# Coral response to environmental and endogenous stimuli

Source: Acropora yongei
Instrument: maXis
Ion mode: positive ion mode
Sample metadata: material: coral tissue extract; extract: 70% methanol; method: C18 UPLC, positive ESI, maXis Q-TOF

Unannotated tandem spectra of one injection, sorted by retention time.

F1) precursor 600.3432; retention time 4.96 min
```
104.109 [23],
107.083 [18],
111.082 [11],
124.082 [15],
180.973 [15],
183.118 [14],
184.074 [100],
185.080 [15],
186.082 [13],
191.105 [13],
209.127 [16],
213.117 [13],
236.133 [11],
237.156 [11],
251.166 [15],
258.112 [12],
259.132 [12],
269.138 [12],
280.161 [15],
295.088 [14],
296.128 [12],
296.163 [11],
307.213 [15],
320.141 [15],
327.166 [15],
338.174 [14],
358.241 [12],
409.482 [12],
413.252 [12],
414.916 [13],
418.267 [13],
430.162 [15],
437.241 [19],
505.982 [12],
568.344 [11],
600.343 [12]
```

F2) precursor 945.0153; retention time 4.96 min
```
199.133 [66],
254.146 [56],
297.188 [84],
357.146 [100],
403.196 [71],
403.327 [24],
419.962 [40],
436.043 [46],
441.262 [63],
493.278 [29],
593.268 [57],
626.748 [46],
637.164 [43],
661.264 [44],
671.214 [65],
709.581 [63],
738.232 [47],
740.369 [69],
746.735 [56],
778.427 [82],
779.743 [69],
817.682 [63],
822.921 [47],
835.678 [37],
840.079 [75],
886.171 [63],
928.199 [26]
```

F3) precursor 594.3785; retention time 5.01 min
```
104.106 [100],
132.102 [76],
133.107 [20],
158.962 [16],
178.106 [24],
181.080 [18],
191.105 [16],
209.078 [19],
235.131 [16],
247.164 [19],
252.161 [17],
265.109 [17],
265.151 [16],
285.190 [17],
303.196 [25],
307.115 [16],
329.065 [26],
346.241 [17],
349.168 [23],
350.110 [25],
353.189 [19],
369.232 [17],
377.238 [18],
409.357 [20],
410.231 [17],
417.023 [21],
454.397 [20],
467.949 [21],
483.829 [20],
489.356 [18],
495.393 [16],
518.304 [20],
555.808 [19],
563.279 [19],
576.349 [19],
591.224 [18]
```

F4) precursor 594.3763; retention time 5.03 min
```
104.106 [100],
107.969 [24],
132.104 [47],
151.036 [29],
153.051 [25],
181.066 [26],
279.099 [30],
293.137 [27],
303.208 [41],
305.162 [27],
305.193 [28],
311.139 [30],
320.159 [28],
348.265 [27],
363.947 [25],
369.213 [26],
377.164 [34],
379.180 [29],
383.170 [29],
385.191 [27],
408.041 [37],
408.391 [31],
427.701 [29],
440.860 [27],
480.150 [27],
481.180 [24],
489.845 [24],
493.804 [33],
499.116 [28],
517.299 [36],
558.335 [33],
564.531 [27],
576.349 [45],
592.327 [33],
592.337 [27],
592.356 [30]
```

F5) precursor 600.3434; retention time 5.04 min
```
104.107 [27],
107.965 [9],
121.103 [13],
124.997 [12],
136.058 [10],
183.113 [9],
183.174 [17],
184.073 [100],
185.076 [9],
191.143 [9],
195.104 [9],
222.133 [10],
257.215 [9],
258.212 [11],
261.193 [14],
275.226 [9],
279.153 [11],
305.155 [11],
360.890 [9],
377.148 [14],
381.163 [9],
385.941 [11],
393.867 [10],
396.098 [13],
401.878 [9],
410.223 [9],
422.904 [9],
429.197 [9],
440.221 [13],
451.432 [10],
453.295 [10],
470.259 [9],
480.765 [9],
495.251 [10],
503.233 [10],
565.302 [12]
```

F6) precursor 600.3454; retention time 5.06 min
```
104.107 [49],
123.044 [19],
125.001 [17],
158.967 [24],
159.095 [14],
183.169 [20],
184.073 [100],
185.076 [33],
185.810 [13],
186.074 [13],
257.214 [15],
258.108 [16],
264.154 [13],
279.133 [14],
283.181 [21],
308.089 [16],
310.210 [13],
318.235 [13],
320.907 [21],
340.921 [16],
345.105 [13],
353.888 [20],
367.857 [17],
370.959 [15],
375.220 [20],
404.187 [20],
419.200 [15],
441.299 [15],
454.261 [13],
481.250 [13],
489.748 [18],
490.809 [17],
517.213 [13],
531.265 [14],
541.256 [14],
583.320 [16]
```

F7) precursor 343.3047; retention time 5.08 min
```
95.056 [19],
105.073 [17],
109.103 [8],
127.074 [17],
131.085 [14],
133.102 [15],
134.115 [14],
139.010 [14],
140.111 [7],
161.962 [20],
169.084 [17],
176.085 [21],
183.027 [15],
183.177 [17],
185.106 [17],
187.033 [15],
191.028 [9],
193.094 [16],
196.084 [17],
207.134 [17],
213.018 [12],
229.064 [7],
240.233 [100],
241.246 [12],
249.042 [12],
262.933 [10],
267.187 [7],
269.100 [14],
282.240 [17],
282.869 [15],
286.880 [16],
294.897 [13],
295.191 [14],
298.015 [19],
301.153 [7],
317.093 [8]
```

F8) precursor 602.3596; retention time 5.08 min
```
105.069 [10],
109.069 [9],
124.997 [9],
137.102 [7],
145.099 [7],
151.109 [8],
155.109 [9],
161.132 [8],
163.111 [11],
183.064 [8],
184.073 [100],
185.079 [14],
185.130 [7],
216.102 [8],
239.136 [7],
247.145 [11],
252.167 [8],
264.967 [7],
268.095 [8],
287.166 [7],
321.164 [7],
323.107 [8],
327.133 [7],
345.236 [9],
355.275 [7],
381.190 [8],
383.848 [9],
399.197 [7],
424.346 [9],
431.848 [7],
455.484 [11],
463.765 [7],
467.889 [9],
518.395 [9],
582.330 [7],
584.330 [8]
```

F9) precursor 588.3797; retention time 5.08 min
```
104.104 [12],
124.997 [10],
135.004 [11],
171.098 [7],
174.021 [7],
177.130 [10],
184.074 [100],
185.079 [8],
209.118 [9],
249.105 [9],
279.149 [10],
289.227 [13],
293.139 [8],
299.081 [12],
335.118 [9],
347.267 [10],
348.890 [6],
352.841 [9],
353.862 [10],
358.004 [9],
363.219 [8],
406.315 [7],
409.195 [7],
422.323 [10],
427.265 [6],
428.229 [6],
430.513 [7],
445.818 [10],
467.428 [8],
476.772 [10],
478.403 [11],
486.810 [8],
489.070 [12],
498.885 [7],
501.284 [5],
525.337 [5]
```

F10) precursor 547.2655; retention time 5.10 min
```
111.049 [56],
131.010 [46],
135.119 [55],
169.087 [62],
184.077 [53],
185.041 [50],
199.099 [53],
201.087 [54],
207.034 [61],
213.169 [44],
227.138 [40],
250.183 [42],
283.122 [85],
290.932 [44],
317.044 [54],
318.981 [51],
323.136 [75],
323.830 [54],
336.891 [59],
342.058 [61],
343.152 [49],
345.131 [44],
357.161 [42],
362.870 [49],
385.205 [100],
386.200 [43],
390.018 [44],
395.117 [47],
398.796 [62],
444.860 [42],
459.195 [42],
468.194 [65],
479.261 [42],
505.289 [49],
537.324 [45],
544.247 [58]
```

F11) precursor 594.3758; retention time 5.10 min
```
104.108 [88],
105.110 [37],
109.080 [21],
123.086 [29],
132.102 [100],
171.109 [23],
178.111 [21],
181.118 [25],
184.068 [20],
193.085 [20],
213.149 [22],
235.134 [23],
251.088 [21],
261.213 [18],
305.207 [49],
306.161 [19],
306.218 [22],
322.885 [18],
331.083 [28],
335.111 [21],
379.253 [36],
388.244 [24],
404.087 [21],
411.275 [30],
412.257 [18],
442.936 [24],
461.326 [25],
469.569 [20],
479.144 [17],
496.452 [24],
507.510 [20],
509.098 [19],
510.280 [17],
525.246 [18],
533.860 [21],
559.318 [18]
```

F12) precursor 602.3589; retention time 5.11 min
```
104.106 [7],
105.112 [7],
135.075 [8],
147.081 [8],
150.099 [8],
158.999 [7],
159.125 [7],
173.030 [9],
175.115 [10],
183.906 [9],
184.075 [100],
185.072 [12],
217.160 [8],
228.153 [11],
237.067 [11],
255.115 [8],
255.156 [8],
291.153 [9],
307.147 [9],
309.170 [10],
317.182 [9],
328.228 [8],
338.914 [8],
345.249 [9],
347.256 [9],
373.174 [9],
377.168 [8],
389.197 [7],
419.279 [8],
424.190 [8],
445.331 [8],
482.845 [8],
490.370 [8],
533.198 [9],
548.303 [7],
583.335 [8]
```

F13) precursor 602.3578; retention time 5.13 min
```
102.019 [18],
104.106 [42],
105.109 [33],
106.052 [24],
135.002 [14],
139.076 [15],
155.106 [14],
184.074 [100],
185.073 [26],
199.105 [14],
203.144 [17],
213.164 [19],
217.157 [14],
228.129 [15],
237.162 [16],
253.186 [15],
259.168 [19],
269.188 [15],
274.171 [20],
300.242 [21],
311.241 [15],
321.217 [15],
327.180 [16],
340.154 [16],
347.939 [15],
363.215 [16],
373.205 [14],
384.153 [15],
399.244 [15],
417.272 [17],
423.223 [15],
424.219 [22],
425.205 [14],
531.307 [22],
546.241 [16],
557.776 [16]
```

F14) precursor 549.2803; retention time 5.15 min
```
104.107 [64],
132.099 [75],
132.990 [58],
133.066 [56],
209.077 [66],
220.939 [75],
255.121 [83],
265.109 [71],
279.159 [69],
287.082 [63],
293.122 [63],
319.265 [56],
323.082 [60],
335.023 [70],
344.864 [67],
347.185 [64],
363.890 [61],
381.400 [61],
385.190 [55],
385.214 [58],
392.864 [70],
393.220 [78],
405.156 [73],
408.403 [70],
416.836 [60],
421.182 [58],
443.882 [69],
447.138 [63],
451.487 [56],
456.822 [61],
533.202 [81],
533.317 [69],
534.330 [60],
535.346 [55],
547.254 [100],
547.357 [65]
```

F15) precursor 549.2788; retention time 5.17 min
```
104.110 [100],
115.963 [43],
123.081 [52],
158.967 [32],
163.083 [42],
167.015 [27],
181.042 [35],
184.075 [34],
205.088 [29],
209.155 [35],
223.092 [36],
247.164 [28],
253.145 [48],
275.157 [37],
279.020 [36],
283.125 [41],
303.235 [37],
306.126 [39],
307.115 [39],
310.269 [48],
349.179 [46],
354.420 [36],
358.135 [36],
378.204 [34],
387.223 [82],
413.782 [29],
422.474 [41],
433.156 [30],
462.287 [38],
489.277 [50],
515.241 [33],
522.294 [33],
534.334 [33],
541.261 [33],
545.943 [31],
547.246 [82]
```

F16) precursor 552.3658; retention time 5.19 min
```
104.108 [64],
105.112 [15],
132.104 [44],
161.094 [14],
163.081 [18],
167.026 [21],
181.080 [15],
183.081 [14],
184.072 [100],
196.962 [14],
203.104 [14],
208.000 [18],
210.906 [14],
252.147 [17],
255.102 [14],
306.952 [16],
309.158 [20],
314.007 [15],
325.160 [15],
334.204 [14],
358.007 [19],
362.215 [16],
383.209 [16],
385.340 [14],
410.869 [16],
438.224 [17],
447.151 [14],
457.321 [17],
490.898 [17],
534.338 [32],
535.342 [42],
538.413 [14],
549.264 [37],
550.281 [31],
550.326 [24],
552.361 [45]
```

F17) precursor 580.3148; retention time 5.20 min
```
104.108 [29],
139.076 [13],
146.095 [14],
165.087 [17],
184.078 [19],
187.109 [17],
203.025 [16],
222.192 [17],
231.138 [13],
232.153 [14],
235.101 [14],
260.120 [16],
288.926 [13],
329.148 [16],
330.667 [16],
351.175 [15],
382.112 [16],
387.123 [14],
395.212 [16],
396.224 [28],
403.951 [14],
413.381 [21],
422.895 [15],
424.456 [13],
434.350 [21],
439.825 [17],
465.301 [14],
478.878 [18],
483.177 [16],
497.162 [14],
519.207 [100],
520.224 [29],
521.234 [60],
561.377 [13],
565.208 [13],
578.279 [25]
```

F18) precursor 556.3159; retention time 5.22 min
```
104.108 [19],
105.073 [10],
124.999 [7],
135.004 [6],
183.099 [7],
184.075 [100],
185.025 [6],
185.084 [8],
195.104 [7],
196.098 [10],
197.083 [7],
208.106 [7],
219.176 [6],
225.025 [6],
239.093 [7],
258.102 [7],
269.097 [6],
281.128 [7],
307.123 [7],
319.220 [7],
330.924 [6],
365.784 [9],
397.172 [7],
414.377 [7],
421.215 [6],
431.228 [7],
468.815 [6],
470.259 [6],
480.024 [6],
484.245 [7],
522.285 [6],
536.343 [7],
538.291 [11],
540.326 [7],
553.340 [8],
553.358 [7]
```

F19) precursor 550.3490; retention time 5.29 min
```
95.083 [35],
104.109 [100],
113.964 [38],
115.959 [40],
132.101 [87],
133.101 [33],
139.083 [56],
145.104 [30],
164.147 [26],
165.991 [39],
175.144 [26],
181.048 [34],
193.072 [45],
235.128 [32],
243.170 [32],
265.109 [32],
303.225 [31],
305.142 [30],
310.357 [30],
335.942 [34],
355.159 [36],
368.380 [47],
370.944 [31],
384.282 [33],
386.986 [27],
392.770 [39],
402.034 [48],
403.483 [32],
409.011 [27],
415.156 [47],
461.326 [31],
484.802 [36],
489.273 [28],
491.256 [26],
536.355 [33],
548.252 [26]
```

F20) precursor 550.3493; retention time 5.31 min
```
104.105 [56],
105.122 [16],
132.103 [30],
163.077 [23],
165.942 [18],
173.096 [20],
184.076 [14],
237.108 [21],
239.112 [18],
251.154 [18],
259.120 [13],
265.106 [17],
279.159 [17],
281.146 [21],
306.164 [20],
307.116 [20],
309.863 [28],
312.125 [14],
323.193 [13],
372.886 [17],
381.198 [15],
382.859 [22],
391.820 [17],
398.427 [24],
414.843 [17],
421.224 [16],
457.206 [21],
460.510 [14],
461.309 [22],
490.263 [17],
491.300 [20],
507.358 [17],
531.224 [16],
535.346 [26],
548.243 [15],
550.342 [100]
```

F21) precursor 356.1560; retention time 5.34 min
```
106.075 [21],
112.993 [30],
120.030 [19],
131.074 [20],
142.063 [19],
143.082 [37],
147.028 [36],
156.038 [98],
157.011 [32],
170.999 [20],
182.029 [41],
183.042 [33],
191.038 [39],
194.096 [54],
200.045 [75],
210.058 [20],
219.018 [49],
219.050 [39],
228.060 [47],
228.878 [22],
233.036 [24],
237.064 [55],
239.044 [21],
244.876 [19],
275.044 [29],
275.123 [100],
276.133 [19],
278.933 [23],
293.057 [44],
294.058 [29],
313.146 [42],
315.879 [19],
317.075 [19],
323.203 [19],
331.172 [28],
339.944 [19]
```

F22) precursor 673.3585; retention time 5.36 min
```
93.072 [16],
107.087 [17],
119.084 [32],
121.067 [23],
129.058 [21],
131.086 [22],
133.101 [23],
135.118 [21],
147.116 [43],
149.098 [16],
161.132 [28],
163.061 [24],
163.150 [22],
164.150 [16],
169.102 [42],
171.124 [18],
173.135 [38],
175.150 [46],
176.163 [17],
187.111 [26],
187.142 [19],
191.108 [26],
215.139 [17],
215.179 [100],
216.185 [28],
229.159 [19],
229.195 [43],
230.200 [24],
239.178 [49],
257.192 [73],
275.202 [25],
276.205 [30],
331.223 [18],
349.237 [38],
350.251 [17],
493.283 [25]
```

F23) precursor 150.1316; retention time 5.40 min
```
91.056 [2],
93.069 [2],
94.063 [4],
104.051 [3],
106.071 [3],
107.076 [3],
107.094 [3],
108.083 [3],
110.059 [2],
115.054 [2],
116.936 [2],
117.072 [2],
117.098 [2],
118.064 [3],
119.061 [2],
120.081 [24],
121.087 [5],
122.081 [3],
123.064 [3],
131.072 [2],
134.097 [60],
134.950 [2],
135.105 [100],
135.946 [1],
136.083 [1],
136.107 [19],
137.002 [2],
150.128 [13]
```

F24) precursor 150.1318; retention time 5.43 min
```
92.054 [3],
93.076 [3],
94.068 [3],
94.081 [3],
104.007 [2],
106.066 [5],
107.051 [2],
107.077 [3],
108.083 [2],
115.059 [3],
117.069 [2],
118.071 [2],
119.073 [3],
120.081 [11],
121.086 [3],
122.101 [2],
123.101 [2],
132.082 [3],
133.011 [3],
133.079 [3],
134.097 [49],
134.944 [3],
135.105 [100],
136.110 [12],
137.184 [2],
138.092 [2],
139.024 [1],
148.113 [4],
150.128 [16]
```

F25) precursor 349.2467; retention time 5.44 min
```
105.071 [100],
107.055 [23],
107.083 [21],
116.066 [22],
117.070 [59],
119.084 [36],
120.091 [19],
121.102 [41],
131.086 [63],
132.089 [23],
133.101 [34],
135.118 [23],
138.994 [20],
141.073 [30],
143.086 [25],
145.103 [39],
146.074 [19],
147.117 [39],
155.021 [24],
155.083 [27],
159.117 [86],
160.126 [29],
161.130 [32],
169.102 [25],
173.134 [47],
175.062 [20],
175.152 [45],
183.119 [29],
187.109 [34],
197.131 [27],
213.165 [23],
215.179 [49],
229.198 [54],
239.180 [25],
257.189 [30],
299.180 [30]
```

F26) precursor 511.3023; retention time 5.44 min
```
107.085 [27],
107.100 [22],
109.102 [35],
119.084 [35],
121.101 [30],
129.070 [29],
131.086 [39],
133.103 [69],
135.083 [47],
135.115 [31],
145.102 [84],
145.123 [25],
147.118 [32],
155.090 [22],
159.119 [45],
161.098 [31],
161.132 [27],
169.100 [26],
173.134 [30],
175.113 [42],
175.149 [34],
185.134 [32],
187.116 [31],
187.150 [42],
189.139 [33],
213.167 [25],
215.180 [100],
216.183 [41],
222.082 [23],
224.068 [24],
239.181 [50],
241.195 [49],
257.190 [78],
259.208 [34],
295.097 [33],
335.260 [29]
```

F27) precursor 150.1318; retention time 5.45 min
```
84.004 [5],
90.976 [4],
95.089 [3],
105.062 [4],
106.064 [6],
107.073 [6],
117.061 [4],
118.071 [4],
119.070 [2],
119.098 [4],
120.082 [22],
121.082 [6],
122.096 [3],
132.078 [5],
133.082 [3],
133.885 [2],
134.096 [60],
134.992 [3],
135.105 [100],
136.105 [6],
136.951 [3],
146.172 [2]
```

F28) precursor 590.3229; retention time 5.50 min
```
119.092 [11],
122.107 [9],
135.122 [10],
147.114 [15],
149.128 [13],
173.082 [10],
175.148 [32],
184.073 [100],
184.108 [9],
193.155 [10],
223.175 [10],
232.168 [9],
233.039 [10],
242.044 [16],
244.048 [10],
259.139 [10],
263.178 [11],
287.176 [9],
289.209 [20],
302.920 [10],
303.263 [17],
331.261 [35],
332.267 [12],
349.276 [18],
361.284 [23],
375.293 [14],
387.290 [18],
405.299 [71],
406.302 [42],
418.286 [18],
418.301 [9],
468.260 [15],
484.275 [9],
485.264 [9],
503.282 [19],
548.312 [10]
```

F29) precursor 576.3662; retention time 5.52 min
```
104.108 [100],
105.111 [7],
117.069 [4],
120.086 [4],
125.063 [4],
132.102 [42],
133.106 [4],
142.075 [4],
149.135 [3],
165.056 [4],
171.085 [4],
171.117 [3],
176.062 [3],
178.109 [3],
184.072 [8],
195.104 [4],
241.110 [3],
253.113 [5],
292.169 [4],
295.146 [4],
309.233 [4],
331.155 [3],
339.152 [4],
358.060 [6],
361.165 [3],
364.080 [4],
369.145 [3],
409.216 [3],
429.020 [3],
433.210 [3],
461.001 [3],
462.224 [4],
486.490 [4],
520.307 [4],
541.798 [4],
560.361 [12]
```

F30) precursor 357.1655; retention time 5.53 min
```
109.102 [13],
119.087 [21],
135.079 [14],
148.036 [16],
149.131 [15],
152.024 [15],
156.037 [53],
161.070 [17],
161.134 [26],
182.036 [17],
186.100 [21],
189.009 [14],
191.023 [16],
195.103 [75],
200.049 [14],
201.008 [20],
202.050 [14],
217.041 [14],
219.051 [44],
228.057 [48],
233.035 [21],
237.060 [14],
239.112 [15],
244.095 [13],
267.124 [29],
268.138 [14],
276.130 [100],
277.137 [14],
293.052 [61],
294.057 [19],
299.136 [14],
311.066 [36],
315.164 [82],
333.171 [25],
348.156 [14],
355.191 [20]
```

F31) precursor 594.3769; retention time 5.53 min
```
104.107 [23],
131.084 [14],
132.103 [100],
133.104 [11],
161.089 [11],
223.092 [12],
234.135 [11],
252.148 [11],
253.142 [12],
306.154 [38],
307.157 [23],
333.270 [13],
346.181 [22],
348.147 [14],
355.684 [18],
386.207 [15],
399.230 [13],
406.302 [17],
407.196 [12],
407.306 [11],
468.260 [18],
470.259 [13],
479.919 [12],
484.872 [12],
495.247 [13],
497.299 [12],
498.236 [11],
504.269 [14],
505.302 [11],
507.259 [14],
522.103 [13],
525.077 [13],
536.360 [11],
545.790 [13],
549.361 [14],
592.314 [13]
```

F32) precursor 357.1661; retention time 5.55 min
```
91.059 [15],
101.022 [10],
105.072 [16],
117.020 [10],
119.085 [19],
131.003 [29],
146.023 [10],
147.028 [17],
156.036 [49],
158.998 [27],
159.028 [10],
161.069 [17],
167.031 [12],
177.006 [15],
182.031 [15],
191.037 [18],
195.106 [39],
201.009 [13],
203.023 [19],
203.076 [11],
204.113 [25],
213.036 [10],
219.053 [41],
228.057 [33],
231.208 [11],
233.033 [15],
237.062 [15],
276.132 [100],
279.037 [10],
293.055 [48],
311.071 [35],
315.164 [45],
333.247 [17],
334.172 [10],
355.188 [12],
357.162 [32]
```

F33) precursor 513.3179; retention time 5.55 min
```
100.084 [18],
105.072 [19],
119.088 [15],
121.101 [27],
123.082 [15],
123.117 [20],
126.129 [15],
131.090 [18],
133.104 [18],
145.104 [19],
147.116 [30],
149.130 [36],
161.136 [27],
163.111 [15],
173.012 [14],
175.153 [50],
179.138 [19],
184.073 [100],
186.136 [18],
204.106 [18],
228.056 [15],
231.213 [16],
239.155 [17],
241.196 [23],
245.924 [15],
259.206 [46],
278.173 [18],
306.074 [15],
309.257 [18],
310.233 [14],
343.148 [14],
348.083 [14],
357.157 [17],
362.139 [14],
368.155 [18],
412.334 [14]
```

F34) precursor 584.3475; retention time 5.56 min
```
98.009 [9],
104.108 [18],
105.112 [8],
106.116 [8],
123.040 [9],
139.083 [8],
163.070 [8],
178.064 [8],
182.207 [9],
184.074 [100],
185.081 [7],
190.778 [7],
192.111 [6],
223.946 [7],
235.137 [8],
280.194 [8],
284.129 [11],
285.133 [9],
296.927 [7],
298.177 [7],
300.087 [6],
325.124 [6],
335.211 [9],
342.091 [9],
376.206 [10],
385.144 [9],
387.726 [15],
399.245 [8],
417.169 [7],
451.255 [6],
469.828 [8],
470.199 [7],
501.569 [8],
511.040 [8],
539.194 [7],
565.312 [8]
```

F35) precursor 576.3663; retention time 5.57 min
```
104.108 [100],
105.069 [14],
105.107 [13],
119.083 [12],
123.002 [18],
132.103 [35],
143.087 [14],
172.076 [15],
175.154 [16],
179.104 [12],
181.133 [14],
184.075 [12],
217.122 [15],
250.133 [14],
252.148 [15],
277.174 [12],
281.098 [12],
283.164 [13],
290.094 [13],
296.944 [15],
301.111 [13],
306.258 [15],
357.179 [18],
360.319 [13],
367.903 [13],
375.079 [13],
381.256 [19],
385.144 [15],
398.363 [21],
411.849 [15],
419.135 [12],
472.428 [13],
489.774 [16],
510.266 [12],
533.060 [16],
560.344 [15]
```

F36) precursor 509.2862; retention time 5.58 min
```
92.057 [71],
163.075 [70],
165.092 [74],
176.154 [90],
198.003 [69],
203.056 [61],
225.070 [76],
233.112 [79],
250.933 [71],
257.096 [63],
259.200 [76],
270.921 [64],
286.981 [93],
290.142 [84],
323.060 [63],
327.209 [86],
358.847 [73],
370.982 [83],
375.253 [86],
375.862 [61],
382.870 [63],
391.233 [67],
395.484 [64],
399.074 [63],
400.296 [67],
400.857 [71],
402.161 [61],
408.906 [63],
410.876 [67],
433.255 [81],
446.061 [66],
446.095 [81],
449.148 [100],
453.269 [69],
471.952 [64],
506.321 [83]
```

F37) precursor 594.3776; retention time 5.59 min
```
104.109 [37],
117.952 [13],
132.103 [30],
133.099 [14],
140.148 [14],
161.107 [31],
162.106 [22],
176.093 [53],
183.140 [15],
220.120 [13],
235.131 [13],
252.129 [13],
262.156 [14],
293.146 [43],
306.157 [94],
346.085 [14],
346.187 [100],
347.190 [23],
360.300 [13],
366.793 [14],
387.224 [52],
387.284 [13],
388.223 [27],
388.318 [13],
401.208 [15],
404.228 [17],
406.304 [21],
408.331 [13],
410.142 [16],
462.168 [15],
488.287 [13],
504.289 [16],
576.343 [21],
580.104 [15],
592.280 [14],
594.382 [16]
```

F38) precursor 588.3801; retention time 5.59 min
```
104.107 [37],
105.107 [6],
110.107 [7],
124.117 [8],
155.012 [6],
161.129 [7],
165.133 [8],
175.146 [7],
176.157 [6],
184.073 [100],
191.143 [8],
203.189 [8],
218.185 [6],
258.107 [8],
297.119 [6],
315.179 [7],
319.219 [6],
323.909 [7],
331.265 [15],
343.845 [6],
349.274 [10],
359.300 [7],
401.200 [8],
405.196 [6],
405.301 [12],
406.307 [8],
408.822 [7],
423.317 [6],
437.307 [6],
440.990 [7],
467.256 [7],
485.264 [16],
493.813 [7],
502.287 [6],
503.276 [13],
570.350 [19]
```

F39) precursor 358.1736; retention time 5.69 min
```
93.076 [11],
97.030 [13],
119.018 [12],
121.102 [13],
147.030 [32],
156.036 [100],
161.028 [11],
170.030 [11],
170.995 [17],
173.004 [11],
174.039 [12],
178.109 [12],
182.033 [30],
182.996 [12],
183.043 [11],
185.035 [12],
191.039 [19],
193.033 [11],
196.106 [11],
199.023 [15],
217.201 [11],
219.056 [18],
223.053 [16],
228.056 [73],
237.063 [37],
261.029 [23],
262.917 [11],
267.148 [11],
268.141 [13],
277.138 [91],
278.136 [17],
293.054 [41],
299.901 [13],
311.068 [27],
317.178 [22],
349.164 [20]
```

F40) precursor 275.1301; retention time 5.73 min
```
100.017 [16],
105.020 [16],
109.025 [17],
111.022 [17],
112.989 [26],
117.022 [19],
117.071 [20],
119.018 [17],
119.087 [28],
120.086 [16],
123.143 [17],
128.025 [18],
131.001 [100],
133.073 [15],
134.936 [16],
138.024 [16],
144.072 [21],
147.032 [22],
149.013 [33],
150.047 [22],
152.947 [26],
155.089 [18],
156.035 [60],
157.034 [17],
158.035 [15],
158.994 [52],
164.995 [16],
168.903 [17],
175.027 [17],
191.021 [30],
195.019 [17],
199.096 [15],
201.086 [17],
203.016 [17],
205.044 [21],
217.089 [19]
```
